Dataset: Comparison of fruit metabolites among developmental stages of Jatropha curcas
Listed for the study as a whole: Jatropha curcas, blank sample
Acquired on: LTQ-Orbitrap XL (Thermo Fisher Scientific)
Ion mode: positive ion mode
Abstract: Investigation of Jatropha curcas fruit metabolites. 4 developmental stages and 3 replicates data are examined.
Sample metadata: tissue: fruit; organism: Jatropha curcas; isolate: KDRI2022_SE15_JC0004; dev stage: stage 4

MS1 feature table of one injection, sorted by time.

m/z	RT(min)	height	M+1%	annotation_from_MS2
492.193	7.06	1.2e6	14
513.122	7.06	9.9e5	17
330.140	7.06	8.6e5	-
205.118	7.06	5.0e5	-
238.092	7.09	3.7e6	-
256.082	7.09	3.5e6	14
146.045	7.09	3.0e6	4
332.562	7.09	1.9e6	23
192.050	7.09	1.9e6	-
263.088	7.09	1.7e6	-
232.118	7.09	1.6e6	11
475.166	7.09	1.5e6	17
348.071	7.09	1.4e6	-
173.056	7.09	1.3e6	-
340.124	7.09	1.2e6	14
177.040	7.09	1.0e6	-
265.092	7.09	9.3e5	-
664.117	7.09	9.1e5	20
189.051	7.09	7.9e5	-
662.215	7.09	7.6e5	24
725.236	7.09	6.5e5	24
148.097	7.09	6.5e5	-
607.209	7.09	6.2e5	-
322.150	7.09	5.7e5	-
361.053	7.09	5.1e5	12
170.056	7.09	5.1e5	-
160.097	7.12	7.0e6	7
144.102	7.12	1.9e6	-
174.076	7.12	1.2e6	-
136.062	7.12	1.1e6	-
219.134	7.12	6.3e5	-
307.083	7.15	1.5e6	22
146.093	7.15	6.0e5	-
154.002	7.18	6.2e5	-
144.102	7.20	1.1e7	8	C7H14NO2+
332.134	7.23	1.5e6	14
145.050	7.26	1.3e6	-
218.102	7.32	6.8e5	12
172.061	7.38	7.7e5	9
102.091	7.41	2.3e6	-
121.122	7.41	1.9e6	-
102.091	7.47	2.4e6	-
121.122	7.68	2.3e6	-
293.008	7.87	4.6e6	9
154.002	7.87	7.5e5	-
103.112	7.93	8.7e5	-
102.091	7.96	2.9e6	-
121.122	7.96	2.7e6	-
204.992	8.02	5.1e5	6
102.091	8.05	2.9e6	-
103.112	8.18	9.5e5	-
222.061	8.34	1.2e6	8
102.091	8.37	3.0e6	-
121.122	8.37	2.7e6	-
145.050	8.37	1.3e6	-
158.003	8.40	9.2e5	-
121.122	8.44	2.7e6	-
102.091	8.60	3.0e6	7
121.122	8.60	2.8e6	-
103.112	8.66	1.1e6	-
256.129	8.66	9.5e5	10
102.092	8.72	2.8e6	7
262.998	8.72	9.0e5	-
175.024	8.75	1.8e6	-
102.091	8.78	3.0e6	-
121.122	8.81	2.7e6	-
409.019	8.90	5.3e6	13
215.016	8.90	1.7e6	8
230.990	8.93	5.4e6	6
103.112	8.93	9.3e5	-
601.047	8.93	7.7e5	20
210.061	8.96	1.4e7	7
193.034	8.96	6.0e6	6
175.024	8.96	3.9e6	6
238.092	8.96	9.8e5	8
147.029	8.96	6.6e5	5
385.061	8.96	6.0e5	12
308.021	9.01	7.9e5	22
121.122	9.07	2.8e6	-
145.050	9.07	1.1e6	-
103.112	9.10	9.3e5	-
102.091	9.16	3.1e6	-
144.102	9.31	1.4e6	8
121.122	9.40	3.4e6	8
102.091	9.40	3.0e6	-
103.112	9.40	1.1e6	7
158.003	9.40	9.3e5	4
121.122	9.53	3.0e6	-
145.050	9.56	1.2e6	-
136.062	9.59	1.6e7	5
121.122	9.59	3.3e6	-
332.562	9.59	7.8e5	23
664.117	9.59	6.3e5	18
222.061	9.65	1.4e6	8
265.092	9.65	6.6e5	11
210.061	9.71	1.4e7	6
193.034	9.71	5.7e6	6
409.020	9.71	4.8e6	13
230.990	9.71	3.7e6	6
175.024	9.71	3.4e6	7
102.091	9.71	2.8e6	-
215.016	9.71	1.7e6	8
238.092	9.71	8.4e5	9
601.047	9.71	7.5e5	23
308.021	9.71	7.5e5	23
147.029	9.71	5.9e5	5
385.061	9.71	5.8e5	14
121.122	9.83	2.7e6	-
158.003	9.83	8.1e5	-
102.091	9.86	2.6e6	-
103.112	9.89	8.8e5	-
188.128	9.89	7.3e5	9
162.076	9.92	8.7e5	6
130.050	9.92	5.6e5	-
102.091	9.96	2.7e6	-
256.129	9.99	9.1e5	15
103.112	10.06	9.5e5	-
130.050	10.09	2.9e6	5
102.091	10.12	3.1e6	-
145.050	10.12	1.1e6	-
121.122	10.18	2.5e6	-
332.134	10.18	1.0e6	15
102.091	10.22	3.0e6	-
121.122	10.31	2.8e6	-
158.003	10.35	1.3e6	-
102.091	10.41	2.8e6	-
810.415	10.45	3.0e6	86
145.050	10.45	1.0e6	-
102.091	10.51	3.2e6	-
130.050	10.51	2.1e6	-
307.083	10.54	6.6e5	23
177.034	10.61	5.3e5	-
121.122	10.64	2.9e6	-
103.112	10.64	8.2e5	-
102.091	10.74	3.0e6	-
121.122	10.87	2.8e6	-
103.112	10.87	1.0e6	-
102.091	10.94	3.4e6	-
121.122	10.94	2.7e6	-
158.003	11.00	1.4e6	-
177.034	11.04	5.2e5	-
811.417	11.07	1.3e6	9
121.122	11.14	2.8e6	-
145.050	11.17	9.4e5	-
103.112	11.33	9.7e5	-
103.112	11.46	8.8e5	-
221.092	11.52	8.9e5	12
145.050	11.59	9.1e5	-
245.077	11.62	7.6e5	9
113.035	11.62	5.8e5	-
121.122	11.65	2.6e6	-
132.102	11.68	3.6e6	7
132.102	11.74	3.7e6	7
102.091	11.78	3.2e6	-
182.081	11.78	9.8e5	-
145.050	11.87	8.4e5	-
318.064	11.91	6.8e5	12
102.091	11.94	3.1e6	-
102.091	12.03	2.9e6	-
121.122	12.03	1.9e6	-
176.092	12.03	1.7e6	-	C7H14NO4+
182.081	12.07	3.2e6	9
102.091	12.10	2.9e6	-
132.102	12.10	1.5e6	-
145.050	12.19	9.7e5	-
241.155	12.19	5.8e5	13
206.102	12.19	5.3e5	7
132.102	12.22	5.5e6	7
194.067	12.25	7.1e5	7
138.091	12.25	6.5e5	-
145.050	12.28	1.2e6	-
102.091	12.31	2.8e6	-
202.144	12.34	2.6e6	11
121.065	12.34	1.2e6	13
138.091	12.37	3.2e6	8
268.104	12.40	5.7e6	10	C10H14N5O4+
121.065	12.40	1.8e6	9
253.128	12.40	1.6e6	9
270.155	12.40	1.1e6	11
102.091	12.47	3.3e6	-
121.122	12.47	1.7e6	-
459.171	12.57	1.3e6	17
224.055	12.60	8.4e5	12
253.128	12.70	2.7e6	11
270.155	12.70	1.3e6	11
284.099	12.70	1.0e6	11
298.186	12.70	6.5e5	12
350.108	12.73	2.4e6	16
333.082	12.73	1.4e6	13
121.122	12.80	1.4e6	-
102.091	12.84	3.1e6	-
284.134	12.84	8.5e5	9
383.145	12.84	5.9e5	19
145.050	12.90	7.9e5	-
102.091	12.93	3.1e6	-
158.003	13.03	1.5e6	-
102.091	13.06	3.0e6	-
314.145	13.12	5.7e5	15
538.127	13.15	5.8e5	22
298.150	13.19	1.3e6	13
102.091	13.35	3.0e6	-
145.050	13.38	7.0e5	-
102.091	13.41	3.2e6	-
121.122	13.50	1.2e6	-
145.050	13.50	6.0e5	-
370.113	13.63	1.5e6	17
208.060	13.63	1.2e6	10
102.091	13.66	2.8e6	-
121.122	13.66	1.1e6	-
102.091	13.76	3.1e6	-
177.034	13.79	5.0e5	-
158.003	14.08	1.7e6	-
139.039	14.14	5.2e5	9
245.066	14.17	2.8e6	11
227.055	14.17	1.2e6	10
209.045	14.17	1.1e6	10
345.082	14.17	1.1e6	15
262.092	14.17	8.7e5	12
121.086	14.20	7.0e5	10
154.086	14.30	5.7e5	8
254.139	14.33	6.0e5	15
367.150	14.36	1.1e6	17
121.122	14.43	9.4e5	-
199.060	14.55	9.5e5	10
166.086	14.55	5.9e5	-
597.181	14.55	5.0e5	28
181.050	14.58	6.3e5	10
166.086	14.65	4.1e6	9
382.171	14.65	5.5e5	16
145.050	14.68	5.9e5	-
158.003	14.71	2.0e6	-
102.091	14.74	3.4e6	-
121.122	14.74	9.2e5	-
158.003	14.77	2.0e6	-
240.181	14.80	7.8e5	10
177.034	14.83	5.3e5	-
158.003	14.87	2.1e6	-
199.060	14.90	7.9e5	9
507.183	14.90	5.3e5	24
102.091	14.96	3.0e6	-
138.055	14.96	7.9e5	6
220.118	15.08	1.8e7	10
121.122	15.08	7.6e5	-
158.003	15.14	1.9e6	-
102.091	15.23	3.2e6	-
197.045	15.26	1.2e6	11
102.091	15.29	3.0e6	-
158.003	15.39	2.1e6	-
102.091	15.42	3.0e6	-
121.122	15.42	8.2e5	-
121.122	15.48	7.2e5	-
199.060	15.61	1.4e6	9
481.204	15.64	6.9e5	27
102.091	15.70	2.8e6	-
102.091	15.76	3.0e6	-
158.003	15.76	2.3e6	-
102.091	15.92	2.6e6	-
121.122	15.92	6.8e5	-
102.091	15.98	2.7e6	-
102.091	16.11	3.3e6	-
158.003	16.11	2.0e6	-
284.207	16.20	1.8e6	13
239.149	16.20	5.6e5	11
397.170	16.33	6.4e6	18
379.160	16.33	1.2e6	16
414.197	16.33	1.2e6	16
442.228	16.33	8.5e5	19
474.173	16.43	8.1e5	20
121.122	16.49	5.7e5	-
102.091	16.55	3.0e6	-
208.060	16.65	5.1e6	10
355.102	16.74	1.6e6	18
102.091	16.84	2.6e6	-
177.034	16.87	5.6e5	-
102.091	16.94	3.1e6	-
235.144	17.00	9.2e5	12
177.034	17.00	5.2e5	-
102.091	17.03	2.8e6	-
205.097	17.06	9.2e5	-
121.122	17.06	5.1e5	-
345.131	17.09	6.5e5	17
200.092	17.12	3.2e6	9
135.102	17.12	7.6e5	7
379.160	17.15	1.4e6	19
397.171	17.15	8.3e5	16
414.197	17.15	6.1e5	14
601.261	17.17	1.2e6	30
188.071	17.20	9.8e6	13
205.097	17.23	7.1e7	12
409.187	17.23	1.7e6	24
206.095	17.23	5.4e5	9
205.093	17.26	7.4e5	-
205.100	17.26	6.6e5	12
158.003	17.31	1.8e6	-
102.091	17.34	2.9e6	-
599.197	17.34	6.8e5	29
102.091	17.40	2.4e6	-
579.150	17.49	4.9e6	32
819.089	17.52	1.2e6	37
435.129	17.58	1.7e6	25
453.139	17.58	5.8e5	22
262.155	17.62	4.5e6	14
725.208	17.62	5.5e5	45
102.091	17.65	3.0e6	-
342.176	17.68	1.0e6	13
163.097	17.68	5.1e5	-
234.134	17.72	5.2e5	10
826.131	17.81	5.6e5	30
215.608	17.84	9.7e5	26
158.003	17.94	2.1e6	5
312.165	18.00	9.0e5	14
319.151	18.07	1.2e6	14
158.003	18.16	2.1e6	-
725.208	18.26	2.4e6	39
102.091	18.32	2.9e6	-
871.266	18.32	6.8e5	43
438.103	18.38	1.0e6	19
344.134	18.38	9.5e5	16
257.138	18.38	7.3e5	14
147.044	18.48	4.2e6	14
867.213	18.48	1.5e6	54
701.166	18.51	5.5e5	35
339.107	18.54	1.9e7	18
147.044	18.54	5.5e6	10
409.071	18.54	9.6e5	18
102.091	18.57	2.8e6	-
481.061	18.57	1.6e6	22
158.003	18.79	2.0e6	-
102.091	18.82	2.5e6	-
158.003	18.89	2.1e6	-
581.150	19.01	5.1e6	29
291.086	19.06	1.2e7	16
941.089	19.06	5.5e5	48
177.055	19.15	2.3e6	11
369.118	19.18	6.8e6	17
437.144	19.21	3.2e6	23
797.047	19.31	1.0e6	40
102.091	19.40	2.8e6	-
970.116	19.43	3.5e6	45
289.142	19.43	9.9e5	34
783.067	19.46	1.6e7	37
158.003	19.57	1.8e6	-
389.217	19.60	8.0e5	22
941.089	19.63	2.7e6	44
1128.137	19.63	1.5e6	52
1171.169	19.63	5.3e5	52
325.139	19.72	6.5e5	17
959.100	19.76	1.6e6	43
1146.148	19.76	9.6e5	54
389.217	19.82	7.4e5	19
306.134	19.82	5.6e5	34
565.155	19.92	9.5e6	30
102.091	19.92	2.9e6	-
102.091	19.98	3.1e6	-
158.003	20.01	2.2e6	-
595.166	20.01	6.5e5	33
291.086	20.10	9.6e5	15
102.091	20.17	2.6e6	-
558.255	20.20	8.7e5	29
102.091	20.23	2.9e6	-
801.078	20.23	1.9e6	41
988.127	20.23	6.7e5	-
205.134	20.29	1.5e7	13
188.107	20.32	5.1e5	14
158.003	20.40	1.6e6	-
975.095	20.40	5.2e5	44
957.085	20.43	3.5e6	48
1144.133	20.43	2.2e6	52
939.074	20.43	1.1e6	43
102.091	20.46	2.7e6	-
558.255	20.49	5.5e5	27
449.108	20.58	1.6e7	22
158.003	20.73	2.0e6	-
579.149	20.76	7.7e5	33
219.149	20.82	5.7e5	15
158.003	20.86	2.1e6	-
129.127	20.89	5.1e5	14
449.108	20.95	1.1e7	23
111.117	20.95	1.2e6	8
102.091	21.09	2.8e6	-
102.091	21.15	2.7e6	-
158.003	21.15	1.6e6	-
397.169	21.15	5.0e5	40
986.111	21.21	2.8e6	45
799.063	21.27	9.7e6	38
781.052	21.27	1.2e6	40
491.118	21.50	2.0e6	26
102.091	21.56	2.8e6	-
413.182	21.59	4.5e6	43
102.091	21.62	2.7e6	-
398.177	21.68	1.8e7	47
795.347	21.68	2.8e6	42
212.118	21.68	9.8e5	12
882.216	21.68	5.8e5	90
158.003	21.79	1.8e6	-
430.174	21.85	8.4e6	53
595.166	21.90	1.1e6	32
415.169	21.93	1.1e7	51
331.154	21.93	3.5e6	21
829.331	21.93	1.5e6	45
